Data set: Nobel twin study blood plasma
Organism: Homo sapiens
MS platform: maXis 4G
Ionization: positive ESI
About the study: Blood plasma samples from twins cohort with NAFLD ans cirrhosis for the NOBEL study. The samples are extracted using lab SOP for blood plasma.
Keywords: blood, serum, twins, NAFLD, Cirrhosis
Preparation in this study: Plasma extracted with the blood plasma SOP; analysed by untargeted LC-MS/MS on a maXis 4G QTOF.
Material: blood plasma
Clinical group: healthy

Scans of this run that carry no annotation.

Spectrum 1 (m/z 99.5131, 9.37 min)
mass	INTENSITY
78.0007	36
78.9967	12
87.0050	42
88.0045	71
89.0025	74
89.8643	4
93.0019	9
96.0111	30
97.0101	100
97.0771	3
98.0070	24

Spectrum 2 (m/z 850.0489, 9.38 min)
mass	INTENSITY
184.0771	4
227.9250	3
228.9110	4
245.9398	3
317.9312	3
319.9189	3
431.9577	3
563.9565	3
592.0250	3
675.9778	8
807.9268	4
808.0044	100
808.9954	18
809.9971	3
815.5459	3
841.8105	3
846.5553	3
850.0489	15

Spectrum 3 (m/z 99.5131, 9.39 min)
mass	INTENSITY
78.9998	9
87.0054	32
88.0051	100
89.0016	14
96.0140	9
97.0112	100
98.0087	17

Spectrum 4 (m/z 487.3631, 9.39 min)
mass	INTENSITY
151.1173	7
185.0789	8
190.0301	8
197.0985	7
221.1572	9
224.0771	7
236.2076	8
237.9081	7
248.0587	7
264.1424	8
275.0497	6
295.2277	12
331.1725	8
420.8067	7
425.1044	8
458.8334	8
485.1102	10
487.3593	100

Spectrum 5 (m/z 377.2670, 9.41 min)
mass	INTENSITY
89.0749	9
133.0852	9
166.8949	7
171.1118	8
177.9529	7
180.9976	7
185.0391	7
195.1226	10
196.1129	9
196.1277	10
215.1882	7
220.1303	7
256.8103	7
276.9337	8
332.8578	7
355.2292	8
359.2116	7
377.2668	100

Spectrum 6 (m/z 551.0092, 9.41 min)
mass	INTENSITY
95.0103	23
115.9626	37
137.9662	22
164.0614	24
184.0739	39
185.0878	22
341.3140	22
423.4479	24
441.2726	31
506.4987	23
527.0041	83
527.9875	66
528.4948	29
528.9876	40
536.9997	100
537.4828	42
537.5226	26
537.9901	68

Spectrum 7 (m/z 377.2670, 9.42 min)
mass	INTENSITY
81.0710	11
102.0914	12
133.0864	9
133.9346	14
150.0164	11
153.0287	10
177.1187	11
195.1259	35
213.1658	11
216.0869	10
232.2110	10
247.2481	13
251.2002	10
290.8540	10
331.1920	10
369.0854	10
369.2537	11
377.2664	100

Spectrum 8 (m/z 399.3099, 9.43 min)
mass	INTENSITY
81.0745	6
107.0905	8
140.9820	6
174.9867	6
189.1624	6
211.1004	13
213.0438	7
281.2536	6
305.0442	7
315.8232	9
327.9879	8
328.8165	6
342.1711	7
346.1560	6
353.0091	10
355.8114	8
387.2561	7
399.3107	100

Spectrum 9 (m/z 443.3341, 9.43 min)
mass	INTENSITY
156.8960	12
177.0095	15
181.0827	12
217.1646	20
245.1546	17
255.1191	17
288.8372	14
317.0969	16
341.2210	17
364.2899	12
373.6902	17
383.2181	13
390.3045	16
399.2001	13
401.1577	14
423.3094	13
427.2113	13
443.3395	100

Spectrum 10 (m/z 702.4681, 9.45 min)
mass	INTENSITY
95.0874	7
97.0643	9
99.0462	11
125.0023	7
159.0818	8
165.0559	8
184.0755	100
185.0704	15
215.0257	9
218.9962	8
311.1667	7
342.2454	7
351.2734	8
439.3466	12
446.7334	7
451.8243	7
700.5741	9
702.4625	39

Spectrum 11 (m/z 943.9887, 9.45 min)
mass	INTENSITY
123.0438	16
184.0766	30
185.0843	13
201.1180	15
221.0289	12
225.0462	14
357.1968	14
494.9996	13
507.7946	14
511.2982	12
556.1724	14
606.2305	16
607.5934	13
743.6249	14
832.8952	14
918.9692	22
933.7574	24
943.9869	100

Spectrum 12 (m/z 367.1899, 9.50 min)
mass	INTENSITY
124.9918	15
158.9940	18
173.0073	21
174.9893	50
177.0056	15
181.0529	19
189.0060	25
199.0264	15
303.1454	19
303.1893	28
305.1418	20
321.1576	64
326.1654	18
339.1700	100
340.1745	15
341.1631	31
344.1761	45
346.1837	22

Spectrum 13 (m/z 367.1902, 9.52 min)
mass	INTENSITY
156.9801	16
158.9749	19
170.9945	17
173.0104	43
174.9930	73
176.9885	22
189.0081	45
191.0254	18
303.1480	44
303.1834	18
305.1425	20
319.1481	17
321.1591	72
323.1580	36
339.1682	100
341.1679	26
344.1791	39
346.1698	20

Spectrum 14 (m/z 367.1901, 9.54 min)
mass	INTENSITY
140.9853	35
143.0000	31
143.0934	28
170.9974	25
174.9887	72
176.9881	43
181.0857	28
201.1394	26
303.1830	28
304.1533	36
306.2199	26
307.1603	31
319.1653	36
326.1614	30
339.1689	100
341.1520	44
344.1733	82
346.1704	36

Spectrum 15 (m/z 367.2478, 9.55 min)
mass	INTENSITY
140.9959	11
157.0085	14
166.9899	12
189.0230	11
195.0630	10
227.8553	10
232.1733	11
267.0536	11
273.0974	11
303.1494	17
304.1491	10
324.3218	10
326.0568	14
339.1694	26
344.1800	17
346.1656	19
357.1595	11
367.2432	100

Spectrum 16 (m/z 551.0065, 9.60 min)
mass	INTENSITY
104.1072	57
115.9630	50
184.0765	100
319.1034	21
321.9297	25
335.1578	20
340.3104	24
376.1741	37
453.9506	26
509.2863	20
526.0035	29
527.9924	94
528.4936	21
528.9863	28
536.9960	61
537.5101	22
538.5049	27
538.9924	29

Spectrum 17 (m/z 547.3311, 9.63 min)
mass	INTENSITY
184.0736	15
263.0462	43
281.0609	6
319.1126	35
320.1142	11
337.1161	6
375.1745	78
376.1765	26
431.2381	56
432.2408	14
453.9620	6
462.5003	5
487.3038	100
488.3043	28
489.3078	7
509.2801	7
527.9935	11
536.9998	20

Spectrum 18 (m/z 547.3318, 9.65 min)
mass	INTENSITY
117.9601	5
165.0734	4
184.0748	6
263.0480	41
264.0483	6
319.1077	34
320.1158	10
375.0820	3
375.1727	100
376.1761	32
431.2358	37
432.2364	11
487.2976	76
488.3004	34
489.3105	6
509.2816	7
510.2894	3
536.9659	3

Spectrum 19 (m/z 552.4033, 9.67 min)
mass	INTENSITY
95.0078	11
184.0752	68
263.0470	9
319.1064	11
320.1140	11
321.1136	12
376.1787	18
377.1747	13
433.2325	13
489.2961	10
509.2803	100
510.2873	43
527.9858	17
528.4879	10
528.9808	9
536.9910	32
537.4988	10
552.4001	61

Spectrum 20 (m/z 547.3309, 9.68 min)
mass	INTENSITY
263.0476	29
264.0529	4
319.1096	27
320.1123	6
375.1734	60
376.1777	14
431.2349	33
432.2394	9
487.2984	100
488.3035	34
489.3032	6
509.2818	6
510.2917	2
547.3373	2

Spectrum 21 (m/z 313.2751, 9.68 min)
mass	INTENSITY
81.0686	12
85.1026	24
96.0912	18
101.0591	12
147.1304	13
149.0982	13
149.1293	12
189.1155	11
256.2651	20
266.0934	15
267.1056	13
274.1071	20
275.1389	12
281.1427	14
297.0343	15
303.1439	23
311.2444	22
313.2775	100

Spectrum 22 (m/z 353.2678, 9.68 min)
mass	INTENSITY
81.0695	8
89.0421	7
95.0172	8
103.0576	7
131.0907	10
184.0747	9
203.1119	10
230.1417	14
256.0842	10
290.1451	8
302.1318	23
312.1481	10
314.2939	16
331.3059	32
341.0984	11
351.2579	16
351.3224	8
353.2705	100

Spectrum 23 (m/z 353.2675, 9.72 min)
mass	INTENSITY
87.0470	13
97.1031	13
131.0896	13
134.9838	12
145.1072	23
170.9953	12
184.0760	30
189.1268	12
243.1175	12
291.2279	13
295.2758	14
302.1343	41
303.0844	28
310.8131	12
317.2117	13
331.3053	39
351.2694	12
353.2685	100

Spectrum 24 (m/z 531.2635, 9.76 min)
mass	INTENSITY
121.1035	8
134.0493	8
184.8861	8
211.0920	9
241.1728	11
263.0449	13
264.0533	11
278.1147	8
312.7589	8
319.1091	29
320.1159	15
375.1716	37
376.1748	10
431.2268	8
487.2998	58
488.2939	21
507.5094	10
531.2595	100

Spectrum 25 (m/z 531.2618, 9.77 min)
mass	INTENSITY
121.0632	13
132.9602	14
195.0975	13
244.0222	13
314.8885	11
319.1070	30
319.2302	17
320.1154	17
375.1773	28
376.1765	19
427.1543	13
431.2372	18
432.2400	17
487.3046	50
488.3067	36
489.2950	13
515.2301	24
531.2651	100

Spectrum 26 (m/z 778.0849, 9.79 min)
mass	INTENSITY
130.0430	9
155.9875	8
184.0765	22
210.9208	9
240.0249	9
285.1357	9
297.9265	9
326.9445	9
445.1998	12
449.9648	11
528.4059	8
553.1596	9
561.9684	10
581.2037	9
690.9487	10
693.9895	100
736.0434	44
737.0403	14

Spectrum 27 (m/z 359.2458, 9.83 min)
mass	INTENSITY
81.0701	23
83.0870	43
85.0996	49
95.0886	25
123.1196	30
139.1476	27
150.9894	26
164.9850	40
171.0085	22
174.9878	28
187.0036	20
233.0084	29
239.2414	49
240.1309	50
241.0217	40
242.0284	20
313.2742	100
350.1865	25

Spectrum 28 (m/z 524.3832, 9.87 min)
mass	INTENSITY
138.1380	21
139.0078	15
184.0704	26
186.9510	15
225.0081	15
239.2378	43
240.1358	23
311.1716	18
313.2763	39
314.2781	19
353.2677	21
359.2459	92
359.7382	20
360.2460	100
405.2225	39
431.2431	27
479.2607	33
522.3096	25

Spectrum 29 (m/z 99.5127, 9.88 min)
mass	INTENSITY
78.9988	15
79.9966	5
87.0057	21
87.9848	6
88.0048	61
89.0033	35
97.0109	100
98.0064	33

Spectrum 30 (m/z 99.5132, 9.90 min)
mass	INTENSITY
77.9984	4
78.9975	9
79.9962	10
82.0355	8
87.0063	23
88.0057	43
96.0098	9
97.0105	100
98.0072	18

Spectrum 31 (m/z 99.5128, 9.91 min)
mass	INTENSITY
76.0172	7
76.9331	4
79.0002	9
79.9956	14
84.0518	5
86.9405	4
87.0070	19
88.0052	74
93.0015	8
97.0097	100
98.0073	29

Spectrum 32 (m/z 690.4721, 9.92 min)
mass	INTENSITY
84.0815	3
86.0974	4
104.1059	4
125.0003	14
174.9934	2
184.0351	2
184.0740	100
185.0769	7
226.0222	2
474.0963	2
562.4103	3
563.6371	3
589.3372	2
620.2305	2
640.0297	2
687.6442	2
688.4576	7
690.4677	55

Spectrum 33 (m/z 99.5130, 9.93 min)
mass	INTENSITY
74.9742	2
79.0001	8
84.9469	2
87.0061	5
88.0045	47
89.0014	30
92.9588	3
93.0010	4
96.0140	8
97.0098	100
97.0357	4
98.0075	22

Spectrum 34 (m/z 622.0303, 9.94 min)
mass	INTENSITY
123.0145	3
184.0814	3
191.9624	3
243.9485	3
246.9196	3
248.9174	3
267.9417	8
274.9286	3
285.9501	6
289.9480	4
290.9269	5
311.9470	3
333.9418	3
351.9521	3
407.3289	3
477.9911	5
540.0025	10
622.0297	100

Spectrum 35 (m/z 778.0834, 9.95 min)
mass	INTENSITY
171.1106	8
184.0769	22
223.9417	8
235.9731	7
315.9400	8
317.9389	12
325.9899	9
349.7688	8
475.1904	8
561.9666	13
579.9946	8
652.1038	9
674.1840	7
693.9911	100
695.0004	16
736.0321	16
737.0485	12
775.4457	10

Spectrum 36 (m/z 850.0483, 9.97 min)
mass	INTENSITY
175.9886	7
184.0737	4
189.0125	2
227.9258	3
245.9357	3
299.9338	3
320.9182	2
451.9537	2
523.9505	4
675.9873	5
693.9892	3
807.8794	2
808.0016	100
809.0036	15
809.9973	5
846.5448	3
850.0471	16

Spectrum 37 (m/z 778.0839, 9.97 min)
mass	INTENSITY
86.0958	7
167.9354	7
184.0748	15
207.9464	9
222.1014	12
223.8177	7
243.9338	8
278.2458	7
347.1947	9
353.1866	7
362.9933	9
513.1982	12
543.9519	8
561.9825	15
693.9966	100
694.9865	14
736.0393	25
776.5127	8

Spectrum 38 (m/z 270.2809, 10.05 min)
mass	INTENSITY
80.9500	10
125.9629	8
138.1331	9
143.0846	7
148.0858	8
150.1343	6
151.1460	6
157.0242	8
158.9839	6
166.9845	7
168.9839	10
177.1665	8
202.8693	6
208.1050	8
209.1181	9
223.0110	8
246.9798	7
270.2793	100

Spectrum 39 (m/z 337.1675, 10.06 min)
mass	INTENSITY
140.9861	15
142.9820	10
153.9942	13
170.9969	15
174.9913	18
176.9866	9
189.0055	38
191.0016	10
194.9929	10
199.0064	12
199.0236	9
203.0229	15
211.0277	9
225.0445	23
239.0619	11
243.0570	13
335.1499	13
337.1691	100

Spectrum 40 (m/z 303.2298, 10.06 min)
mass	INTENSITY
83.0895	52
91.0563	63
113.9961	57
123.1202	72
127.1125	59
135.9262	65
149.9419	100
159.9700	74
167.1077	65
185.1425	65
192.8574	56
204.9307	63
215.8953	52
233.8695	61
238.0452	57
238.0974	85
243.2478	67
244.2441	91

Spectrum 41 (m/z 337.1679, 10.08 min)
mass	INTENSITY
140.9838	21
143.0008	12
170.9964	19
171.0290	14
174.9882	12
186.9880	19
189.0050	41
191.0038	18
199.0276	17
201.0025	14
203.0219	30
209.0116	13
211.0244	15
225.0431	33
239.0603	29
319.2044	15
335.1540	16
337.1678	100

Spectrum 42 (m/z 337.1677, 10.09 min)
mass	INTENSITY
140.9884	17
170.9958	9
174.9888	10
181.0327	11
183.0004	9
183.0284	11
185.0120	13
186.9909	10
189.0093	20
190.0122	8
191.0028	7
199.0626	6
201.0019	7
225.0454	18
227.0586	6
239.0562	14
335.1580	7
337.1661	100

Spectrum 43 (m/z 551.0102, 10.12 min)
mass	INTENSITY
115.9630	44
263.0489	15
319.1033	14
355.9003	20
452.9689	14
471.9841	14
481.4659	14
509.9839	14
525.9957	14
526.9873	19
527.4979	17
527.9954	30
528.4963	35
528.9958	17
536.9990	100
537.4970	39
537.9954	29
539.5009	18

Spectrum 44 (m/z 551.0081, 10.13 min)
mass	INTENSITY
95.0107	19
115.9639	47
117.9595	40
119.9576	29
145.1031	21
205.9609	18
212.0120	18
470.9780	18
498.4849	23
509.9747	19
510.2955	17
510.8993	21
526.5016	22
526.9827	37
527.9944	100
528.4927	21
528.9918	29
536.9962	80

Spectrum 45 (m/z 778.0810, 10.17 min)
mass	INTENSITY
134.9908	10
184.0782	13
185.0746	12
220.9055	8
224.9178	9
236.2409	9
275.2726	8
317.9648	8
379.0815	9
398.2141	10
427.8134	9
690.0070	8
693.9895	100
694.9867	16
695.9931	10
736.0328	12
736.0729	14
774.4844	9

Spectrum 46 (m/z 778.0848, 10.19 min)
mass	INTENSITY
125.0047	7
165.0813	7
179.1060	6
183.9636	9
184.0751	39
185.0812	10
381.9463	6
477.2448	7
487.0814	6
521.9600	7
561.9788	13
579.9744	9
604.4055	7
693.9913	100
694.9816	8
736.0445	23
737.0476	7
778.0801	8

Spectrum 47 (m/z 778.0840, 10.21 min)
mass	INTENSITY
114.0701	8
184.0747	28
265.0160	8
272.8449	8
283.9968	11
297.9259	9
429.9539	9
432.9428	10
449.9540	11
501.3783	8
637.5462	9
693.7681	9
693.9898	100
695.0079	24
736.0442	24
736.4157	11
737.0358	18
778.0865	17

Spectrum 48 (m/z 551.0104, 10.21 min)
mass	INTENSITY
95.0108	30
115.9658	21
227.9280	12
229.9270	11
301.8578	12
319.1051	12
320.9471	14
331.1845	11
379.7332	13
404.7550	11
488.3023	15
527.9965	74
528.4958	24
529.0029	25
536.9993	100
537.5026	15
537.9989	48
538.4962	25

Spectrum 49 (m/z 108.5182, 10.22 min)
mass	INTENSITY
77.9927	12
87.0047	100
88.0048	41
89.0007	6
89.9103	6
91.9404	10
94.0125	15
95.0102	16
96.0095	82
96.8815	5
97.0094	23
98.0124	57
98.0685	6
98.9391	6
103.0181	16
105.0119	11
106.0144	78

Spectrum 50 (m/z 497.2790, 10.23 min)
mass	INTENSITY
83.0210	38
115.9639	100
127.0598	48
147.0789	41
179.0560	35
184.0768	43
204.9201	46
242.9850	47
250.1600	35
259.1712	31
283.2605	33
304.8193	32
320.2136	38
440.3661	36
452.1136	33
459.3907	36
461.3713	34
477.3951	39

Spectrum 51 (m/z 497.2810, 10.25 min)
mass	INTENSITY
117.9597	12
125.0722	13
161.0235	13
169.0831	21
170.9984	14
174.0182	12
180.1259	16
184.0737	26
190.9891	16
238.9777	13
277.1464	13
289.9423	13
346.2805	13
417.4518	13
430.7111	16
463.4400	15
477.4012	29
497.2841	100

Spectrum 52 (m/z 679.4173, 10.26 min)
mass	INTENSITY
156.0361	3
184.0739	54
232.9199	3
285.0073	3
317.1463	3
319.2269	3
331.2340	3
411.6809	3
448.2278	3
465.3207	3
483.9548	3
559.5735	3
597.9894	3
627.6444	3
669.9369	2
677.4041	7
677.4496	3
679.4235	100

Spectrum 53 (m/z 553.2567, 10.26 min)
mass	INTENSITY
95.0116	5
119.0843	5
133.9774	5
144.9840	5
250.9124	5
419.1806	4
454.4915	6
472.0001	5
527.6050	5
527.9932	17
528.4810	5
528.9901	6
536.9918	36
537.4998	8
537.9975	11
538.5118	8
539.5023	7
553.2563	100

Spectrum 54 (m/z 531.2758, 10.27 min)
mass	INTENSITY
95.0849	5
119.0868	100
133.0650	11
135.0810	6
136.0917	7
177.0880	5
203.8799	5
235.1486	6
251.0474	8
263.1289	5
294.7719	5
307.1087	8
363.1784	13
419.2339	12
475.2959	17
520.0425	7
529.4201	9
531.2686	14

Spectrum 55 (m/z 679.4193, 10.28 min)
mass	INTENSITY
155.0679	2
184.0751	35
185.0783	3
189.0041	2
219.1707	6
220.1828	2
226.1609	2
259.1760	3
351.1372	2
490.3751	2
531.2062	2
565.3739	2
579.0630	2
616.9918	2
640.0070	4
674.1845	2
677.4023	5
679.4171	100

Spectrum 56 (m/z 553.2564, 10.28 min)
mass	INTENSITY
95.0117	4
115.9598	8
117.9612	9
177.0919	5
209.0750	6
225.8899	5
229.9178	8
320.9187	6
378.3203	6
378.7317	5
406.3635	5
419.1803	5
528.0082	17
528.4910	15
536.9956	10
537.4880	7
538.4925	8
553.2567	100

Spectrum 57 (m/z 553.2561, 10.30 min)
mass	INTENSITY
115.9635	9
117.9621	8
167.9413	9
297.0875	8
410.3283	7
478.3270	9
480.9760	9
508.3694	9
519.2047	8
527.9942	27
528.4807	10
529.9860	11
536.9517	8
537.0019	29
537.4877	14
538.0023	14
539.4939	10
553.2592	100

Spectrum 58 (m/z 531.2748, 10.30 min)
mass	INTENSITY
83.0882	5
97.1003	7
119.0867	100
120.0900	4
121.0714	5
133.0617	10
167.0215	5
221.9520	4
227.0555	4
243.0983	5
251.0453	12
259.8820	5
263.1340	8
272.9762	5
363.1698	23
419.2539	5
475.2940	11
506.2261	6

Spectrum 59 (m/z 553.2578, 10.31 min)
mass	INTENSITY
77.0048	6
95.0099	8
109.0989	6
115.9640	9
176.9467	7
187.0180	7
195.0394	6
425.4777	6
455.4150	8
481.2340	7
527.9913	31
528.4946	21
529.0028	6
529.5016	11
536.9944	14
539.9720	6
548.5255	9
553.2574	100

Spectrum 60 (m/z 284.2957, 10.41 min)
mass	INTENSITY
84.0545	6
85.1002	5
139.9875	5
178.9769	6
192.9122	7
213.1042	5
215.8888	9
222.9113	5
230.8937	7
233.9001	10
244.8815	5
248.0110	5
251.1322	5
261.8949	39
262.8971	7
279.9087	8
282.2227	6
284.2983	100

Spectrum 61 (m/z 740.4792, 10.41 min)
mass	INTENSITY
115.9715	7
121.0986	7
123.0412	6
126.0063	7
133.0875	9
173.0085	6
173.9844	7
180.9952	6
184.0754	100
218.1117	6
309.1851	7
355.0784	6
447.1544	7
493.2247	6
493.2691	6
513.3506	10
682.4056	7
737.5239	6

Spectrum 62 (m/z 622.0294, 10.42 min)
mass	INTENSITY
159.1185	2
206.9678	3
212.9140	4
227.9264	3
228.9109	3
229.1711	3
245.9422	4
247.9306	4
254.9259	3
274.9406	3
287.9445	3
288.9766	3
334.9615	3
447.1707	2
477.9890	3
540.0046	13
572.6141	3
622.0302	100

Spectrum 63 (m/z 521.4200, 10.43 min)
mass	INTENSITY
111.1172	73
134.1040	66
135.0783	62
147.0838	62
163.0176	59
168.9799	63
177.0926	63
184.0754	59
265.2167	59
269.2275	60
369.2834	60
405.3442	63
483.3845	66
485.3976	90
501.4029	95
503.4105	100
504.4174	89
519.4053	78

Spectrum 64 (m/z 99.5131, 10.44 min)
mass	INTENSITY
78.9994	25
79.9976	3
81.0711	3
83.0010	3
88.0053	66
89.0041	25
92.9496	2
93.0011	3
93.8853	4
96.0109	3
97.0101	100
97.0581	5
98.0068	40

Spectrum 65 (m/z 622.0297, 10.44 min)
mass	INTENSITY
186.9657	4
227.9282	6
228.9082	3
232.9191	4
245.9402	5
247.9317	3
267.9396	3
269.9370	5
285.9565	4
287.9455	3
311.9477	5
333.9425	4
393.9759	4
413.9743	6
457.9778	3
540.0065	13
558.0281	5
622.0285	100

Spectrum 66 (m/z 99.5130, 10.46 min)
mass	INTENSITY
79.0005	18
83.9964	5
84.9976	3
87.0056	4
88.0043	65
89.0042	16
92.0045	2
96.0023	3
97.0099	100
97.0314	6
97.0613	3
98.0079	23

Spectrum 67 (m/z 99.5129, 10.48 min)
mass	INTENSITY
75.0983	3
79.0001	16
79.9983	3
83.9954	3
85.0253	3
87.0033	7
88.0049	58
89.0017	17
89.9404	3
91.0064	3
92.9500	3
96.0082	10
96.9856	5
97.0101	100
97.1009	3
97.9263	3
98.0054	23

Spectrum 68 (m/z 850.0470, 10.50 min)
mass	INTENSITY
125.0008	4
175.9902	5
184.0741	13
212.9173	2
236.9598	3
245.9335	3
246.9215	2
319.9352	4
339.9414	3
359.9528	2
451.9596	2
543.9609	3
551.4295	2
675.9905	7
695.9883	3
807.9988	100
809.0059	16
850.0489	17

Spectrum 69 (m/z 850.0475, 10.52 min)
mass	INTENSITY
175.9866	4
184.0771	11
185.9516	3
212.9192	3
227.9260	4
236.9611	4
254.9718	3
299.9337	5
317.9359	3
331.2202	4
551.4359	3
675.9866	10
807.8547	3
808.0010	100
809.0106	19
810.0009	3
810.0499	3
850.0540	17

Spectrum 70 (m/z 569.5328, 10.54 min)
mass	INTENSITY
91.0201	3
99.0614	6
117.0373	3
132.9952	3
229.0322	2
295.2933	3
317.2545	4
331.2999	5
334.1721	2
388.2605	2
429.7375	5
439.7055	2
509.2787	2
543.2991	2
551.5299	4
553.4745	3
567.3389	4
569.5341	100

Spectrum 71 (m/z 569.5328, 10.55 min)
mass	INTENSITY
85.1027	6
95.0839	6
99.0636	5
109.1029	4
115.9661	6
141.1024	3
147.0832	6
168.9794	3
199.0245	4
220.8863	3
223.0940	4
223.1589	4
253.1015	3
527.3189	4
528.9805	4
552.5294	5
567.2568	5
569.5319	100

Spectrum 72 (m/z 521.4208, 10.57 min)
mass	INTENSITY
101.0623	42
105.1100	24
111.0455	37
119.0874	38
121.1003	44
129.0558	58
163.1497	35
175.1487	29
184.0723	53
217.1583	25
361.2736	26
375.3672	52
376.3700	27
391.3675	31
503.4019	34
504.4173	42
505.4227	27
521.4235	100

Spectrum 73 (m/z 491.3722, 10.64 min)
mass	INTENSITY
82.9461	16
121.1031	11
151.1503	14
159.0657	11
184.9524	23
186.9448	12
192.9714	11
209.1514	18
218.9980	11
243.1824	15
412.3158	12
451.2125	26
452.2259	16
463.8096	11
473.1288	14
489.3593	22
489.8367	16
491.3719	100

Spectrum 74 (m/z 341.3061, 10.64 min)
mass	INTENSITY
93.0345	58
95.0869	57
96.0874	92
112.1183	58
125.1341	81
131.9301	60
160.9071	74
164.0743	57
172.0335	64
172.9740	72
192.9977	57
219.0780	100
241.0640	55
247.2397	68
281.2444	58
284.8360	62
284.9659	64
336.8981	58
